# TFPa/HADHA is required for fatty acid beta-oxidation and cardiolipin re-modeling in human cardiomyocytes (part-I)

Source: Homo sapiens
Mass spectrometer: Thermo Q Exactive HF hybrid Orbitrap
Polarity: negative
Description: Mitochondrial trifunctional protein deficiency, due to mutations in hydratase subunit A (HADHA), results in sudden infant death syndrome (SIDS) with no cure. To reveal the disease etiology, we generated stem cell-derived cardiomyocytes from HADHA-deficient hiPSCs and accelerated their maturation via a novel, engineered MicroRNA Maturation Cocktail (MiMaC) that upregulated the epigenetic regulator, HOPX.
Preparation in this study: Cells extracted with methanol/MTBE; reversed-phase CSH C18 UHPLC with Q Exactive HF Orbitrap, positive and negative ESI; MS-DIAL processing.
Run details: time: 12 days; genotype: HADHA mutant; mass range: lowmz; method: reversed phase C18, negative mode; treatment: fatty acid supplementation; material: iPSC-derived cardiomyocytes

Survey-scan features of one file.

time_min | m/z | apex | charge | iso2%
3.09 | 399.3116 | 5.4e5 | 1 | -
3.09 | 287.9944 | 2.3e5 | - | -
3.09 | 515.3169 | 1.6e5 | - | -
3.09 | 302.0886 | 1.6e5 | - | -
3.09 | 405.3039 | 1.3e5 | - | -
3.09 | 171.1381 | 1.3e5 | - | -
3.09 | 166.0320 | 1.2e5 | - | -
3.10 | 220.0197 | 5.2e5 | - | -
3.10 | 344.1355 | 4.6e5 | 1 | -
3.10 | 648.3717 | 1.5e5 | - | -
3.10 | 288.0306 | 1.3e5 | - | -
3.10 | 212.0502 | 1.2e5 | - | -
3.11 | 325.1843 | 8.9e5 | 1 | -
3.11 | 212.1314 | 8.1e5 | - | -
3.11 | 139.0059 | 7.3e5 | - | -
3.11 | 293.1760 | 6.3e5 | - | -
3.11 | 515.3507 | 5.1e5 | 1 | -
3.11 | 481.3307 | 4.6e5 | 1 | 43
3.11 | 117.9274 | 4.3e5 | - | -
3.11 | 311.1687 | 3.8e5 | - | -
3.11 | 339.1997 | 3.8e5 | - | -
3.11 | 383.1893 | 3.6e5 | - | -
3.11 | 281.9580 | 3.3e5 | - | -
3.11 | 529.2736 | 3.2e5 | - | -
3.11 | 423.2260 | 3.1e5 | - | -
3.11 | 289.1805 | 2.7e5 | - | -
3.11 | 277.5266 | 2.6e5 | - | -
3.11 | 473.2824 | 2.4e5 | - | -
3.11 | 282.2523 | 2.2e5 | - | -
3.11 | 687.5788 | 2.0e5 | - | -
3.11 | 222.0169 | 1.9e5 | - | -
3.11 | 276.8745 | 1.8e5 | - | -
3.11 | 114.3315 | 1.2e5 | - | -
3.12 | 447.2704 | 1.0e6 | - | -
3.12 | 681.5687 | 8.4e5 | 1 | -
3.12 | 468.3151 | 7.4e5 | - | -
3.12 | 671.5212 | 4.7e5 | - | -
3.12 | 405.2594 | 3.6e5 | - | -
3.12 | 402.3126 | 3.4e5 | - | -
3.12 | 343.2196 | 3.1e5 | - | -
